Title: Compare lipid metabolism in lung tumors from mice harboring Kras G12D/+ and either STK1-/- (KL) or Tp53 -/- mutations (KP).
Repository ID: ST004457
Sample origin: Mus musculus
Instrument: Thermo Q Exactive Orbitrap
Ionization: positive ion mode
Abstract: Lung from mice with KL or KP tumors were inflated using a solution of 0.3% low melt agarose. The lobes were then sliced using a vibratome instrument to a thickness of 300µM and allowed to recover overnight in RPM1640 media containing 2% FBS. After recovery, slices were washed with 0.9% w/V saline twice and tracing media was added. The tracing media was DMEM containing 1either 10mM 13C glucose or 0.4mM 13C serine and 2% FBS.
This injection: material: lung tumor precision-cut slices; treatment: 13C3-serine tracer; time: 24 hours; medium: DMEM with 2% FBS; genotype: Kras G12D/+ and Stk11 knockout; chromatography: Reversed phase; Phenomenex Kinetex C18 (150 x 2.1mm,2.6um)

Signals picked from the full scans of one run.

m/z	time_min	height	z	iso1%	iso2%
350.015	1.45	8.4e5	1	7	9
349.018	1.46	2.1e6	1	9	40
348.070	1.49	7.0e5	1	29	23
345.087	1.50	9.0e5	1	20	-
309.129	1.50	6.8e5	1	10	-
370.999	1.52	6.9e5	1	9	41
350.228	1.53	1.4e6	1	16	-
344.984	1.54	9.8e5	-	-	-
455.964	1.57	6.9e5	-	-	-
314.779	1.59	2.8e6	-	-	-
340.047	1.59	7.7e5	-	-	-
430.696	1.60	4.6e6	-	-	-
254.824	1.60	4.5e6	-	-	-
338.050	1.60	2.3e6	-	-	-
370.741	1.60	2.0e6	-	-	-
268.104	1.60	9.9e5	-	-	-
271.964	1.60	8.8e5	-	-	-
260.814	1.60	7.2e5	-	-	-
396.009	1.60	7.0e5	-	-	-
432.693	1.61	4.2e6	-	-	-
372.738	1.61	3.9e6	-	-	-
490.652	1.61	3.5e6	-	-	-
550.608	1.61	1.9e6	-	-	-
606.569	1.61	1.9e6	-	-	-
312.782	1.61	1.8e6	-	-	-
486.658	1.61	1.3e6	-	-	-
436.687	1.61	7.5e5	-	-	-
256.821	1.62	6.3e6	-	-	-
374.735	1.62	3.2e6	-	-	-
548.610	1.62	2.7e6	-	-	-
492.649	1.62	2.2e6	-	-	-
434.690	1.62	2.2e6	-	-	-
546.613	1.62	2.0e6	-	-	-
428.699	1.62	1.9e6	-	-	-
316.776	1.62	1.8e6	-	-	-
608.566	1.62	1.6e6	-	-	-
604.572	1.62	1.3e6	-	-	-
552.605	1.62	9.2e5	-	-	-
494.646	1.62	9.2e5	-	-	-
258.817	1.63	3.2e6	-	-	-
488.655	1.63	3.0e6	-	-	-
376.732	1.63	1.3e6	-	-	-
664.528	1.63	9.5e5	-	-	-
666.525	1.63	9.2e5	-	-	-
446.670	1.63	8.7e5	-	-	-
610.563	1.64	8.6e5	-	-	-
388.711	1.64	7.7e5	-	-	-
570.658	1.64	6.9e5	-	-	-
338.823	1.64	1.2e6	-	-	-
398.779	1.65	1.5e6	-	-	-
456.738	1.65	1.1e6	-	-	-
594.702	1.65	1.1e6	-	-	-
514.696	1.65	1.0e6	-	-	-
676.705	1.65	9.9e5	-	-	-
616.750	1.65	8.5e5	-	-	-
272.794	1.65	8.0e5	-	-	-
452.743	1.65	7.7e5	-	-	-
622.543	1.65	6.9e5	-	-	-
418.829	1.66	2.9e6	-	-	-
396.782	1.66	2.0e6	-	-	-
538.741	1.66	1.2e6	-	-	-
564.584	1.66	7.2e5	-	-	-
270.797	1.66	6.9e5	-	-	-
558.791	1.67	1.3e6	-	-	-
480.782	1.67	1.3e6	-	-	-
512.699	1.67	1.0e6	-	-	-
596.699	1.67	9.9e5	-	-	-
336.826	1.67	9.5e5	-	-	-
506.626	1.67	8.5e5	-	-	-
572.655	1.67	7.9e5	-	-	-
652.661	1.67	7.1e5	-	-	-
420.827	1.68	3.5e6	-	-	-
280.865	1.68	2.2e6	-	-	-
560.788	1.68	2.0e6	1	10	-
422.824	1.68	1.6e6	-	-	-
454.741	1.68	1.5e6	-	-	-
394.785	1.68	1.4e6	-	-	-
678.702	1.68	9.3e5	-	-	-
654.658	1.68	8.1e5	-	-	-
280.151	1.68	7.9e5	-	-	-
504.629	1.68	7.1e5	-	-	-
584.833	1.69	2.8e6	-	-	-
478.785	1.69	2.1e6	-	-	-
278.868	1.69	2.0e6	-	-	-
700.750	1.69	1.5e6	-	-	-
448.667	1.69	9.2e5	-	-	-
736.661	1.69	8.4e5	-	-	-
340.820	1.69	7.5e5	-	-	-
444.871	1.70	4.7e6	1	8	29
500.833	1.70	2.2e6	-	-	-
360.871	1.70	1.8e6	-	-	-
362.868	1.70	1.8e6	-	-	-
618.747	1.70	1.6e6	-	-	-
504.827	1.70	1.5e6	-	-	-
536.744	1.70	1.4e6	-	-	-
562.785	1.70	1.3e6	-	-	-
610.874	1.70	8.2e5	-	-	-
534.747	1.70	7.8e5	-	-	-
698.753	1.70	6.9e5	-	-	-
712.928	1.71	2.7e6	1	19	-
690.880	1.71	2.4e6	-	-	-
666.836	1.71	2.3e6	1	12	-
642.791	1.71	2.1e6	1	12	58
582.836	1.71	2.0e6	-	-	-
304.909	1.71	1.4e6	-	-	-
476.788	1.71	1.2e6	-	-	-
620.744	1.71	1.2e6	-	-	-
528.871	1.71	1.1e6	-	-	-
502.830	1.72	2.6e6	-	-	-
702.747	1.72	1.2e6	-	-	-
722.797	1.72	1.1e6	-	-	-
600.807	1.72	7.4e5	-	-	-
548.922	1.73	5.1e6	-	-	-
386.912	1.73	3.2e6	-	-	-
606.880	1.73	3.1e6	-	-	-
302.912	1.73	2.3e6	-	-	-
748.838	1.73	1.6e6	-	-	-
692.877	1.73	8.1e5	-	-	-
518.804	1.73	7.4e5	-	-	-
608.877	1.74	2.8e6	-	-	-
664.839	1.74	1.7e6	-	-	-
254.983	1.74	1.6e6	-	-	-
668.833	1.74	1.3e6	-	-	-
586.830	1.74	1.3e6	-	-	-
274.964	1.74	1.2e6	-	-	-
655.972	1.74	8.4e5	-	-	-
466.919	1.75	7.9e6	1	9	63
442.874	1.75	5.1e6	1	8	-
384.915	1.75	5.0e6	-	-	-
524.877	1.75	3.3e6	-	-	-
434.803	1.75	6.9e5	-	-	-
630.924	1.76	3.8e6	1	17	67
526.874	1.76	3.2e6	-	-	-
550.919	1.76	3.1e6	-	-	-
688.883	1.76	2.4e6	1	15	-
724.794	1.76	1.8e6	1	16	70
746.842	1.76	1.4e6	1	19	-
460.845	1.76	1.3e6	-	-	-
640.794	1.76	1.2e6	-	-	-
458.848	1.76	1.2e6	-	-	-
658.765	1.76	6.9e5	-	-	-
566.893	1.76	6.9e5	-	-	-
262.925	1.77	3.2e6	-	-	-
436.801	1.77	9.1e5	-	-	-
261.131	1.77	8.7e5	-	-	-
622.854	1.77	7.9e5	-	-	-
470.912	1.77	7.7e5	-	-	-
410.957	1.77	4.0e6	-	-	-
714.924	1.77	1.8e6	1	19	-
508.934	1.77	7.9e5	-	-	-
572.966	1.78	7.9e6	1	13	-
482.892	1.78	1.6e6	-	-	-
402.887	1.78	8.8e5	-	-	-
564.895	1.79	1.1e6	-	-	-
540.851	1.79	8.7e5	-	-	-
682.810	1.79	8.3e5	-	-	-
492.960	1.81	3.9e6	-	-	-
326.957	1.81	3.0e6	-	-	-
624.851	1.81	7.9e5	-	-	-
654.969	1.82	4.7e6	-	-	-
391.121	1.82	1.7e6	-	-	-
282.096	1.82	1.1e6	-	-	-
328.954	1.82	1.1e6	-	-	-
463.015	1.82	7.8e5	-	-	-
260.928	1.83	8.2e6	1	5	-
299.009	1.83	4.4e6	1	9	-
656.966	1.83	1.4e6	-	-	-
418.989	1.83	1.3e6	-	-	-
400.889	1.83	1.3e6	-	-	-
646.899	1.83	9.2e5	-	-	-
426.931	1.83	9.0e5	-	-	-
706.854	1.83	7.4e5	-	-	-
728.902	1.83	6.8e5	-	-	-
679.013	1.84	4.8e6	-	-	-
506.937	1.84	2.2e6	-	-	-
484.890	1.84	1.2e6	-	-	-
500.992	1.84	1.1e6	-	-	-
276.902	1.84	1.0e6	-	-	-
542.848	1.84	8.1e5	-	-	-
424.934	1.84	2.3e6	-	-	-
392.105	1.84	2.1e6	1	15	-
298.025	1.84	1.4e6	-	-	-
409.963	1.84	1.1e6	-	-	-
372.210	1.84	9.8e5	-	-	-
736.972	1.85	3.3e6	-	-	-
588.940	1.85	1.3e6	-	-	-
419.153	1.85	1.3e6	-	-	-
333.992	1.85	9.0e5	-	-	-
545.018	1.85	7.1e5	-	-	-
537.195	1.87	5.5e6	1	16	-
378.069	1.87	2.7e6	1	16	-
574.963	1.87	2.4e6	-	-	-
427.088	1.87	8.7e5	-	-	-
670.943	1.87	8.5e5	-	-	-
281.095	1.88	8.0e6	-	-	-
444.098	1.88	2.9e6	-	-	-
526.101	1.88	2.6e6	1	15	-
363.098	1.88	2.0e6	1	15	18
738.968	1.88	9.3e5	-	-	-
608.104	1.88	8.8e5	-	-	-
